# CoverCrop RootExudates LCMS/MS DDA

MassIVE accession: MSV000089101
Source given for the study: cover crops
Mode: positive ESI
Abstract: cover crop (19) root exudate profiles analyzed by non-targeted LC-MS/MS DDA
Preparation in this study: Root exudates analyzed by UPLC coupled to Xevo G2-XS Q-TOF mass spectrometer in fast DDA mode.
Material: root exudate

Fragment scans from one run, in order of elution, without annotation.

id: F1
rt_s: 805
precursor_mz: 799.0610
x: [81.037, 175.134, 186.124, 230.148, 230.160, 259.168, 302.207, 491.332, 592.175, 799.060]
y: [270, 999, 575, 299, 418, 421, 293, 418, 270, 274]

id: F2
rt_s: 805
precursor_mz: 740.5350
x: [87.046, 117.094, 157.104, 174.130, 175.137, 264.177, 447.286, 593.476, 621.416, 737.505]
y: [423, 368, 999, 437, 655, 423, 464, 409, 409, 559]

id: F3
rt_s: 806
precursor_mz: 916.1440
x: [97.082, 101.059, 115.078, 157.127, 186.123, 208.141, 235.172, 302.209, 321.266, 916.148]
y: [165, 85, 100, 131, 99, 95, 102, 165, 108, 999]

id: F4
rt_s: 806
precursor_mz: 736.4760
x: [108.093, 115.075, 175.133, 222.134, 237.171, 397.252, 582.445, 686.499, 715.523, 736.482]
y: [36, 32, 56, 27, 35, 34, 31, 57, 36, 999]

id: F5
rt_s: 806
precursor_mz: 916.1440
x: [113.066, 117.093, 117.102, 244.168, 245.148, 534.364, 711.452, 723.497, 798.595, 916.149]
y: [154, 198, 308, 177, 210, 221, 214, 281, 170, 999]

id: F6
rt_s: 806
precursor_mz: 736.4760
x: [117.091, 159.139, 175.131, 176.149, 231.162, 291.217, 407.296, 586.469, 625.472, 736.482]
y: [45, 34, 40, 36, 37, 32, 23, 25, 36, 999]

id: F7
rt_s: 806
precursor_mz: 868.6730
x: [100.115, 159.995, 227.202, 228.208, 229.211, 298.722, 658.419, 671.661, 823.551, 868.675]
y: [9, 8, 124, 21, 10, 16, 18, 8, 12, 999]

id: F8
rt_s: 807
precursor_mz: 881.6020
x: [173.116, 227.209, 270.714, 294.229, 389.302, 599.513, 695.773, 795.326, 826.688, 881.600]
y: [7, 11, 9, 29, 7, 10, 12, 9, 7, 999]

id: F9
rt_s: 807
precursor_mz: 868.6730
x: [175.132, 196.154, 227.199, 227.211, 228.200, 359.290, 373.284, 403.311, 835.511, 868.674]
y: [21, 27, 104, 29, 25, 19, 16, 18, 19, 999]

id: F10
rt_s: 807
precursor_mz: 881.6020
x: [117.097, 173.114, 205.158, 328.233, 354.242, 612.397, 626.989, 752.504, 764.992, 881.597]
y: [9, 15, 16, 8, 8, 8, 9, 15, 12, 999]

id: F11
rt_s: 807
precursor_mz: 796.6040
x: [227.201, 228.206, 796.614]
y: [999, 41, 679]

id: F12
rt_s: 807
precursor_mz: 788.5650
x: [175.134, 175.143, 233.172, 292.198, 491.389, 560.460, 688.563, 741.551, 770.494, 788.561]
y: [38, 39, 60, 39, 35, 43, 65, 80, 35, 999]

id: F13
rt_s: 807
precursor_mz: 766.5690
x: [59.054, 100.113, 117.093, 175.133, 233.184, 252.195, 428.315, 482.328, 580.367, 749.571]
y: [613, 295, 415, 693, 375, 999, 278, 704, 392, 318]

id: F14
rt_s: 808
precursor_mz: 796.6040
x: [227.201, 228.204, 359.281]
y: [999, 76, 24]

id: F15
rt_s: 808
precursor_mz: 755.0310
x: [117.091, 157.103, 176.141, 186.129, 215.147, 233.174, 244.167, 291.224, 302.203, 389.255]
y: [418, 171, 218, 999, 246, 266, 157, 132, 141, 270]

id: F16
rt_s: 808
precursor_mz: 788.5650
x: [89.038, 115.074, 175.138, 213.153, 255.191, 295.207, 349.136, 389.966, 462.229, 788.568]
y: [56, 128, 64, 67, 61, 65, 56, 56, 117, 999]

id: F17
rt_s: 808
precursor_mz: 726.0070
x: [117.093, 157.101, 186.120, 206.141, 233.173, 235.171, 389.245, 389.268, 447.288, 505.334]
y: [375, 999, 365, 634, 592, 571, 587, 333, 671, 312]

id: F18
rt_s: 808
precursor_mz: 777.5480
x: [117.093, 175.137, 179.112, 186.120, 191.778, 208.148, 233.178, 237.166, 244.162, 777.550]
y: [382, 173, 135, 635, 208, 390, 233, 340, 150, 999]

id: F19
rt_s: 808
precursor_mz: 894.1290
x: [99.080, 115.076, 117.092, 151.087, 157.098, 431.254, 667.431, 856.616, 894.118, 894.142]
y: [216, 172, 473, 165, 314, 172, 203, 355, 999, 860]

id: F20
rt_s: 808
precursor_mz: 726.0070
x: [117.094, 157.099, 157.112, 175.134, 186.121, 291.225, 331.215, 371.241, 389.274, 563.378]
y: [577, 425, 634, 999, 735, 482, 379, 413, 787, 442]

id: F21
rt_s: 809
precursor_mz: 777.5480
x: [158.123, 161.129, 175.133, 186.124, 227.198, 233.190, 244.159, 273.188, 390.256, 447.297]
y: [234, 354, 298, 999, 403, 223, 309, 468, 313, 264]

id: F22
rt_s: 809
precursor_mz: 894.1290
x: [117.088, 175.134, 186.133, 215.145, 233.179, 244.166, 252.169, 331.735, 505.332, 894.136]
y: [159, 207, 232, 147, 153, 228, 137, 224, 157, 999]

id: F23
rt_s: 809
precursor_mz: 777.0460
x: [115.073, 117.093, 157.125, 186.119, 215.145, 215.161, 273.184, 447.298, 447.312, 505.336]
y: [447, 926, 358, 921, 999, 355, 824, 414, 476, 475]

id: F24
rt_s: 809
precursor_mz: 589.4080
x: [115.083, 132.070, 177.157, 380.254, 432.263, 466.316, 496.252, 498.812, 518.355, 545.444]
y: [725, 588, 803, 999, 783, 901, 568, 588, 607, 881]

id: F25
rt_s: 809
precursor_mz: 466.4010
x: [101.060, 111.038, 111.045, 128.070, 128.078, 182.153, 210.149, 210.159, 211.149, 211.158]
y: [85, 46, 207, 283, 166, 219, 999, 339, 59, 56]

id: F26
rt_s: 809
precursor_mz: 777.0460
x: [117.093, 157.103, 179.123, 186.123, 186.135, 233.166, 273.183, 273.206, 331.212, 389.267]
y: [413, 421, 824, 999, 355, 401, 388, 496, 490, 579]

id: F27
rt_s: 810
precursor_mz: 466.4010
x: [100.076, 111.043, 111.049, 128.071, 129.075, 182.151, 182.160, 183.153, 210.149, 211.153]
y: [47, 137, 68, 501, 35, 93, 79, 33, 999, 74]

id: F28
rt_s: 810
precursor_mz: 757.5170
x: [757.531]
y: [999]

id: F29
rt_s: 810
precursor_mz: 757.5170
x: [633.461]
y: [999]

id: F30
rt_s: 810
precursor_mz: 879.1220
x: [117.096, 175.128, 214.138, 243.164, 272.176, 339.228, 563.371, 679.459, 853.591, 879.115]
y: [435, 340, 362, 428, 364, 545, 492, 424, 698, 999]

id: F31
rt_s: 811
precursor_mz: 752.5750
x: [227.201, 228.205]
y: [999, 91]

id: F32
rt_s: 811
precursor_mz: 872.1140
x: [117.090, 175.130, 186.118, 186.129, 187.113, 244.163, 257.142, 429.283, 447.298, 872.112]
y: [410, 228, 211, 413, 329, 335, 267, 394, 257, 999]

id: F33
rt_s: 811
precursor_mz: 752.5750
x: [117.092, 175.135, 227.201, 228.204]
y: [30, 22, 999, 68]

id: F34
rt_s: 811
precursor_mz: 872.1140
x: [158.090, 186.123, 215.146, 233.169, 235.160, 244.167, 245.155, 375.245, 563.374, 565.362]
y: [503, 818, 499, 456, 478, 836, 999, 547, 428, 464]

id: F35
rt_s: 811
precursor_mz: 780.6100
x: [117.092, 227.198, 227.210, 228.200, 263.125, 523.395, 569.368, 594.471, 656.530, 736.586]
y: [580, 999, 814, 216, 173, 173, 144, 177, 158, 168]

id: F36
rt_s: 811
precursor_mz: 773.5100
x: [117.090, 137.101, 159.143, 175.137, 204.156, 207.151, 233.176, 291.212, 425.329, 773.516]
y: [21, 11, 17, 12, 11, 10, 15, 19, 10, 999]

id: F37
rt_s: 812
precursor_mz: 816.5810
x: [130.100, 327.254, 327.275, 328.260, 401.215, 402.229, 527.354, 528.367, 655.390, 655.410]
y: [44, 999, 52, 151, 45, 51, 696, 165, 45, 126]

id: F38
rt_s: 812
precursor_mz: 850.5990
x: [194.126, 215.144, 230.160, 244.169, 317.215, 339.240, 383.131, 496.148, 841.618, 850.597]
y: [268, 238, 496, 233, 253, 248, 318, 258, 233, 999]

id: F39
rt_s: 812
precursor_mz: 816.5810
x: [201.114, 327.254, 328.254, 401.206, 401.225, 527.352, 527.375, 528.368, 655.416, 656.414]
y: [37, 999, 141, 33, 100, 555, 259, 166, 94, 39]

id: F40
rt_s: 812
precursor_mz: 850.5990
x: [117.098, 147.105, 172.117, 244.168, 253.299, 264.175, 273.183, 281.179, 571.439, 579.380]
y: [999, 474, 726, 388, 517, 388, 496, 388, 395, 431]

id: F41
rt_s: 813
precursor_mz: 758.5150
x: [117.088, 217.133, 527.390, 633.461, 634.472, 713.406, 716.950, 758.521]
y: [6, 5, 6, 44, 9, 7, 8, 999]

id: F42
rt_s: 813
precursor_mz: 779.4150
x: [252.196, 321.734, 493.383, 496.324, 511.402, 592.493, 610.495, 762.593, 762.614, 779.421]
y: [27, 8, 9, 35, 16, 20, 11, 19, 13, 999]

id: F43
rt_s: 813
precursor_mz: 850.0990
x: [157.124, 244.165, 273.200, 273.698, 281.183, 302.224, 447.293, 651.428, 811.522, 850.099]
y: [426, 330, 350, 657, 657, 576, 372, 296, 330, 999]

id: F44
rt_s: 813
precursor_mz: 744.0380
x: [115.077, 117.090, 117.096, 146.115, 175.132, 176.146, 224.184, 233.167, 407.295, 656.511]
y: [410, 333, 370, 261, 999, 243, 317, 260, 217, 179]

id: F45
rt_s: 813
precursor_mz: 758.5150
x: [437.105, 633.462, 634.461, 678.487, 758.520]
y: [5, 22, 15, 8, 999]

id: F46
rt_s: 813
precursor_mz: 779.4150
x: [252.199, 326.237, 496.323, 592.491, 592.508, 610.507, 723.454, 744.312, 762.593, 779.422]
y: [34, 8, 40, 13, 11, 11, 8, 8, 21, 999]

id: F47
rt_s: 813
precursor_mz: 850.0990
x: [175.130, 186.123, 194.125, 215.142, 223.133, 244.164, 252.168, 302.207, 463.286, 850.090]
y: [577, 539, 400, 353, 438, 943, 414, 353, 371, 999]

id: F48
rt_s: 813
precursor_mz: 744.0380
x: [108.093, 115.074, 117.087, 117.094, 157.127, 175.131, 204.156, 233.173, 367.272, 408.307]
y: [373, 690, 730, 666, 409, 999, 488, 620, 921, 379]

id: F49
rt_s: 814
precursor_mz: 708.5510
x: [227.201, 228.203, 708.556]
y: [999, 105, 149]

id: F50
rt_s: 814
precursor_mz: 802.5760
x: [219.166, 443.285, 501.226, 632.453, 677.479, 678.480, 689.380, 763.930, 766.823, 802.580]
y: [17, 8, 9, 8, 113, 32, 8, 12, 8, 999]

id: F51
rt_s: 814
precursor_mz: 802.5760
x: [143.086, 204.153, 219.178, 292.190, 417.270, 515.464, 571.386, 677.486, 678.493, 802.582]
y: [15, 13, 13, 18, 14, 10, 10, 96, 33, 999]

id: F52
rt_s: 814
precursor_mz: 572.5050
x: [264.273, 265.263, 272.262, 282.279, 283.289, 300.284, 536.499, 554.516, 554.539, 555.518]
y: [176, 99, 107, 612, 205, 157, 198, 999, 135, 476]

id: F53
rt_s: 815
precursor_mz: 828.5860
x: [59.053, 115.082, 118.094, 157.108, 179.117, 186.130, 215.142, 447.818, 820.076, 828.577]
y: [446, 609, 364, 605, 453, 394, 944, 736, 595, 999]

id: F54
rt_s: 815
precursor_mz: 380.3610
x: [199.152, 218.196, 228.234, 234.967, 242.043, 272.153, 285.231, 298.309, 299.314, 308.253]
y: [32, 38, 22, 37, 36, 24, 33, 999, 172, 23]

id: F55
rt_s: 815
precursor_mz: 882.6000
x: [175.133, 236.155, 242.186, 447.267, 483.336, 648.963, 769.317, 827.698, 864.490, 882.602]
y: [22, 10, 10, 9, 13, 11, 10, 9, 16, 999]

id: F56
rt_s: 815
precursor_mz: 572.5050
x: [264.261, 264.272, 282.282, 300.289, 318.305, 536.509, 537.520, 554.518, 555.518, 555.540]
y: [98, 368, 791, 325, 135, 300, 119, 999, 309, 104]

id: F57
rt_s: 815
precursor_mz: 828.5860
x: [117.093, 172.107, 186.121, 199.134, 273.186, 275.144, 361.226, 563.397, 608.436, 828.582]
y: [999, 348, 272, 363, 343, 439, 352, 278, 282, 999]

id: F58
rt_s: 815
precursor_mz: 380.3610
x: [145.173, 153.132, 153.169, 186.988, 252.184, 258.227, 298.309, 298.369, 299.315, 363.314]
y: [89, 95, 95, 81, 92, 81, 999, 70, 405, 159]

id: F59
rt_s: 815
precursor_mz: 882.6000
x: [100.118, 279.094, 407.269, 461.307, 553.111, 604.699, 680.627, 798.102, 868.233, 882.602]
y: [8, 9, 8, 8, 10, 11, 11, 9, 7, 999]

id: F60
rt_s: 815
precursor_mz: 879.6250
x: [117.092, 173.122, 185.118, 194.118, 194.128, 214.135, 281.185, 339.231, 465.005, 879.637]
y: [681, 442, 475, 827, 559, 631, 475, 761, 868, 999]

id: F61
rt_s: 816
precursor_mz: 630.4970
x: [97.104, 100.113, 105.003, 111.119, 123.014, 291.195, 345.204, 531.409, 532.416, 630.506]
y: [186, 822, 999, 265, 283, 313, 184, 547, 169, 265]

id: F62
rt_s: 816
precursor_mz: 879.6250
x: [115.077, 173.116, 194.119, 214.147, 223.137, 223.149, 281.184, 368.244, 484.828, 879.617]
y: [469, 744, 820, 331, 448, 513, 347, 275, 528, 999]

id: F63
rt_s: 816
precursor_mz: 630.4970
x: [83.085, 100.112, 101.113, 105.001, 233.230, 291.200, 345.211, 531.410, 532.410, 630.504]
y: [110, 778, 179, 539, 110, 239, 308, 999, 330, 137]

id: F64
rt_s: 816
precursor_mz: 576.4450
x: [97.100, 104.999, 105.005, 123.013, 169.196, 273.191, 291.197, 345.210, 345.224, 531.417]
y: [213, 836, 999, 231, 162, 173, 379, 791, 182, 313]

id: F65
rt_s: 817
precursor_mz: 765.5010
x: [117.087, 118.099, 157.123, 175.131, 175.140, 228.829, 233.176, 582.959, 638.478, 765.509]
y: [23, 18, 20, 68, 19, 21, 21, 29, 18, 999]

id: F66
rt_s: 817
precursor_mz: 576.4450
x: [71.081, 105.001, 106.012, 111.116, 123.012, 273.180, 345.210, 346.216, 531.398, 531.421]
y: [79, 999, 75, 156, 105, 79, 392, 132, 104, 96]

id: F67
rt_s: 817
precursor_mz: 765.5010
x: [117.094, 175.133, 262.193, 291.215, 489.485, 574.382, 623.417, 645.518, 738.133, 749.619]
y: [856, 652, 856, 756, 754, 999, 775, 673, 979, 999]

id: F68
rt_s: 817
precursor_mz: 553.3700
x: [313.182, 314.187]
y: [999, 91]

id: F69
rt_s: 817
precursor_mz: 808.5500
x: [137.105, 196.102, 241.212, 603.552, 649.475, 673.568, 678.560, 758.018, 804.585, 808.548]
y: [24, 15, 18, 17, 21, 14, 39, 13, 22, 999]

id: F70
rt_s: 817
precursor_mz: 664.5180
x: [186.104, 227.192, 227.202, 227.214, 228.193, 228.204, 249.224, 607.405, 628.569, 664.523]
y: [105, 326, 999, 558, 63, 143, 103, 77, 93, 79]

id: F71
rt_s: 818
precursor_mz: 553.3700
x: [289.290, 293.167, 299.302, 313.180, 313.192, 314.182, 314.196, 526.510, 536.515, 536.539]
y: [47, 65, 75, 999, 500, 182, 77, 47, 75, 55]

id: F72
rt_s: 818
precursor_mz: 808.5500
x: [117.085, 133.087, 217.108, 291.225, 292.034, 526.408, 607.417, 748.502, 764.446, 808.548]
y: [16, 19, 17, 18, 17, 18, 18, 16, 23, 999]

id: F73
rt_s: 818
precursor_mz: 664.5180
x: [144.077, 227.203, 228.203, 228.211, 275.177, 328.205, 340.358, 496.263, 579.807, 593.373]
y: [63, 999, 130, 58, 65, 61, 63, 95, 72, 124]

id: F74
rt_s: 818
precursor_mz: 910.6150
x: [117.092, 162.132, 254.213, 292.730, 473.259, 476.851, 636.810, 656.977, 850.750, 910.620]
y: [15, 26, 10, 16, 11, 15, 11, 10, 10, 999]

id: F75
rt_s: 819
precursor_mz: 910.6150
x: [175.130, 363.243, 439.327, 672.938, 727.703, 806.672, 882.111, 887.582, 887.608, 910.619]
y: [6, 6, 8, 9, 11, 10, 23, 7, 7, 999]

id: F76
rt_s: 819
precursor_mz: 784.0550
x: [117.091, 117.103, 157.106, 186.122, 215.141, 233.175, 255.163, 273.698, 447.290, 585.391]
y: [492, 241, 422, 999, 377, 392, 250, 263, 261, 229]

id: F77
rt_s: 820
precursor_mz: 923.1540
x: [83.087, 186.124, 222.083, 244.168, 267.174, 273.192, 382.263, 436.277, 630.435, 923.155]
y: [150, 354, 144, 150, 230, 253, 185, 200, 156, 999]

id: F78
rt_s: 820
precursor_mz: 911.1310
x: [91.059, 157.103, 467.354, 496.398, 617.260, 744.460, 745.595, 786.006, 820.110, 911.120]
y: [12, 12, 15, 12, 12, 13, 9, 23, 7, 999]

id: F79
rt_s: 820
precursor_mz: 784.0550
x: [157.098, 175.137, 186.123, 215.144, 233.173, 244.168, 273.200, 302.208, 360.254, 389.246]
y: [351, 249, 999, 317, 239, 350, 193, 264, 293, 346]

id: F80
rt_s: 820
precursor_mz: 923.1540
x: [117.092, 135.048, 159.130, 180.100, 215.138, 281.179, 493.310, 623.407, 882.612, 923.144]
y: [190, 85, 89, 96, 91, 143, 98, 87, 85, 999]

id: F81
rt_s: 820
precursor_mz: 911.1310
x: [125.105, 313.342, 319.740, 544.896, 562.446, 589.392, 662.224, 756.421, 757.512, 911.119]
y: [8, 9, 8, 7, 7, 7, 12, 7, 12, 999]

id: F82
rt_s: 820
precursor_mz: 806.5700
x: [115.081, 157.099, 179.113, 208.136, 215.142, 233.182, 244.164, 302.210, 724.505, 806.562]
y: [438, 486, 513, 439, 999, 888, 540, 547, 445, 851]

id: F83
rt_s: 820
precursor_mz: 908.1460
x: [173.119, 243.156, 243.168, 272.182, 310.203, 331.231, 677.971, 693.486, 893.608, 908.141]
y: [985, 477, 694, 657, 824, 423, 527, 440, 421, 999]

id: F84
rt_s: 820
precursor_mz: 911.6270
x: [87.051, 175.138, 290.154, 291.228, 387.282, 545.921, 688.499, 711.572, 895.468, 911.625]
y: [17, 45, 13, 10, 10, 17, 10, 11, 10, 999]

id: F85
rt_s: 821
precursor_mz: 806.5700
x: [117.087, 176.136, 215.144, 235.159, 295.206, 331.210, 433.280, 505.344, 781.517, 806.561]
y: [521, 427, 665, 614, 513, 365, 536, 500, 396, 999]

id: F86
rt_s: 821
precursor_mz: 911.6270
x: [117.100, 175.104, 334.267, 388.282, 467.835, 495.369, 777.750, 805.616, 832.623, 911.622]
y: [21, 16, 20, 34, 36, 13, 13, 12, 12, 999]

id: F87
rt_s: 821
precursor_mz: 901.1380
x: [157.123, 175.139, 206.142, 302.196, 309.241, 389.259, 605.440, 856.584, 869.574, 901.131]
y: [195, 195, 172, 231, 177, 201, 204, 163, 172, 999]

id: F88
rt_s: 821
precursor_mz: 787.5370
x: [199.100, 639.248, 743.934, 767.684, 787.537]
y: [9, 11, 6, 11, 999]

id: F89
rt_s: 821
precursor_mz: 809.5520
x: [227.194, 382.328, 439.293, 448.091, 464.539, 510.260, 516.420, 729.502, 754.459, 809.554]
y: [8, 9, 10, 8, 12, 8, 8, 17, 20, 999]

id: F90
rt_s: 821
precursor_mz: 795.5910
x: [117.091, 175.146, 233.193, 289.214, 291.215, 369.240, 395.371, 483.355, 489.267, 518.994]
y: [999, 628, 899, 628, 614, 899, 556, 542, 514, 514]

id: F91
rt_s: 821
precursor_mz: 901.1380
x: [117.090, 175.134, 186.120, 215.142, 244.160, 273.187, 274.192, 380.276, 505.338, 901.133]
y: [176, 281, 165, 208, 165, 214, 172, 324, 152, 999]

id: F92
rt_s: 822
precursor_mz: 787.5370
x: [99.081, 430.099, 543.394, 749.503, 765.496, 787.541]
y: [6, 5, 5, 8, 5, 999]

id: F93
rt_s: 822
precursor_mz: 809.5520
x: [156.106, 175.123, 214.790, 241.213, 259.038, 313.285, 650.488, 747.637, 793.756, 809.552]
y: [11, 11, 13, 13, 18, 19, 10, 11, 10, 999]

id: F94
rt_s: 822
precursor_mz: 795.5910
x: [117.094, 175.132, 262.200, 308.209, 407.304, 510.352, 525.436, 739.130, 768.474, 795.593]
y: [999, 958, 672, 400, 382, 427, 409, 636, 391, 718]

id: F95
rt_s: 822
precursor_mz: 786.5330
x: [786.039, 786.187, 786.537, 786.814]
y: [15, 18, 999, 7]

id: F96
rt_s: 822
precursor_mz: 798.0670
x: [81.033, 157.105, 175.137, 186.126, 255.161, 302.210, 622.443, 680.472, 776.038, 798.063]
y: [403, 513, 495, 742, 321, 614, 357, 467, 330, 999]

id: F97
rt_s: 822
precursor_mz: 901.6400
x: [157.102, 175.139, 187.115, 215.153, 216.134, 244.163, 303.210, 477.317, 623.427, 901.629]
y: [81, 102, 88, 95, 72, 141, 86, 73, 81, 999]

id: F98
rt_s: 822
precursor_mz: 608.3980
x: [173.152, 175.169, 291.217, 428.348, 434.283, 439.285, 545.486, 572.490, 573.466, 608.394]
y: [454, 251, 245, 342, 259, 328, 259, 538, 280, 999]

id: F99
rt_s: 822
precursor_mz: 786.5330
x: [786.039, 786.536, 786.608]
y: [5, 999, 5]

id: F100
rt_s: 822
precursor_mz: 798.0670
x: [100.111, 117.100, 157.108, 175.137, 215.147, 331.217, 331.246, 505.368, 795.549, 798.072]
y: [409, 479, 306, 999, 498, 709, 651, 441, 319, 651]

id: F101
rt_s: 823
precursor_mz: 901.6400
x: [158.094, 186.126, 187.125, 245.153, 264.178, 302.213, 331.722, 391.196, 677.459, 901.637]
y: [77, 94, 122, 64, 150, 59, 60, 65, 79, 999]

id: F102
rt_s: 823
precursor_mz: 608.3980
x: [159.137, 177.110, 246.159, 289.205, 505.325, 527.499, 563.290, 564.389, 591.506, 608.397]
y: [333, 422, 268, 577, 341, 300, 658, 378, 276, 999]

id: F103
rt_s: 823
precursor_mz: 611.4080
x: [126.065, 145.104, 173.118, 233.185, 371.237, 431.373, 447.285, 500.261, 525.377, 563.383]
y: [337, 529, 746, 999, 349, 421, 349, 662, 409, 553]

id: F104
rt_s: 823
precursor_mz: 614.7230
x: [133.083, 133.090, 283.181, 369.203, 373.274, 415.262, 563.383, 574.421, 574.463, 614.729]
y: [62, 63, 44, 69, 72, 131, 85, 297, 69, 999]

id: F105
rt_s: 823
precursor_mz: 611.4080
x: [117.094, 133.088, 176.824, 233.184, 249.174, 445.272, 447.293, 505.333, 563.368, 583.409]
y: [681, 908, 375, 740, 681, 375, 375, 999, 363, 511]

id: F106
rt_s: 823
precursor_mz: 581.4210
x: [217.021, 244.117, 314.192, 351.138, 374.170, 380.171, 417.417, 536.482, 541.284, 563.332]
y: [571, 999, 523, 500, 547, 547, 714, 619, 500, 690]

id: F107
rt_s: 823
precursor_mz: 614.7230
x: [197.159, 250.113, 385.287, 451.445, 564.341, 574.422, 575.420, 575.434, 579.401, 609.981]
y: [126, 180, 162, 171, 139, 999, 126, 258, 202, 193]

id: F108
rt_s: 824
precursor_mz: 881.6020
x: [267.182, 303.212, 409.139, 685.755, 742.632, 786.549, 790.798, 799.950, 823.106, 881.599]
y: [13, 11, 7, 7, 11, 8, 14, 7, 7, 999]

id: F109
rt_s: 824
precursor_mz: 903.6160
x: [101.102, 166.126, 502.349, 568.930, 621.376, 621.950, 766.532, 786.748, 794.341, 903.614]
y: [10, 14, 17, 59, 10, 12, 16, 11, 10, 999]

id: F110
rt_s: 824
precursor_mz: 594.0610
x: [113.059, 306.188, 309.330, 327.202, 371.294, 388.242, 389.173, 473.337, 567.481, 591.396]
y: [929, 650, 883, 976, 906, 627, 767, 883, 999, 720]

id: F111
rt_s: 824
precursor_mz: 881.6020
x: [117.092, 193.150, 389.291, 545.376, 639.477, 679.445, 725.896, 779.910, 863.632, 881.599]
y: [12, 8, 9, 9, 10, 9, 8, 12, 8, 999]

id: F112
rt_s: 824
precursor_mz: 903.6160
x: [113.055, 173.112, 273.208, 621.402, 622.947, 631.491, 635.454, 861.581, 886.671, 903.614]
y: [16, 12, 40, 13, 16, 20, 18, 14, 16, 999]

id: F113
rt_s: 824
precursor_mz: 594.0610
x: [60.044, 98.110, 100.121, 215.192, 301.299, 306.696, 424.266, 427.353, 510.336, 562.372]
y: [389, 318, 521, 327, 592, 442, 265, 371, 999, 300]

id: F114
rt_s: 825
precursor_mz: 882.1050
x: [173.123, 473.354, 538.606, 627.811, 712.132, 751.738, 782.697, 819.502, 879.883, 882.098]
y: [7, 8, 7, 8, 39, 8, 8, 8, 8, 999]

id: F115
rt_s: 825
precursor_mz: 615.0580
x: [109.101, 117.093, 133.085, 158.095, 406.371, 501.316, 517.377, 574.435, 575.242, 576.867]
y: [423, 247, 256, 414, 256, 264, 317, 999, 256, 282]

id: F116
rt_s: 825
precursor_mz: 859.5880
x: [108.083, 208.979, 209.226, 291.218, 357.079, 465.276, 800.690, 818.058, 845.541, 859.584]
y: [26, 18, 16, 11, 14, 13, 15, 16, 20, 999]

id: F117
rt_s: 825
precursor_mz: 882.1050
x: [147.126, 165.161, 186.122, 300.154, 442.881, 469.408, 565.768, 879.043, 882.101]
y: [5, 5, 6, 5, 12, 5, 5, 7, 999]

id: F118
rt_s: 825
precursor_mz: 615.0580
x: [89.062, 133.089, 135.090, 269.131, 283.173, 436.376, 492.437, 574.410, 574.433, 601.401]
y: [609, 520, 382, 520, 252, 317, 203, 341, 999, 300]
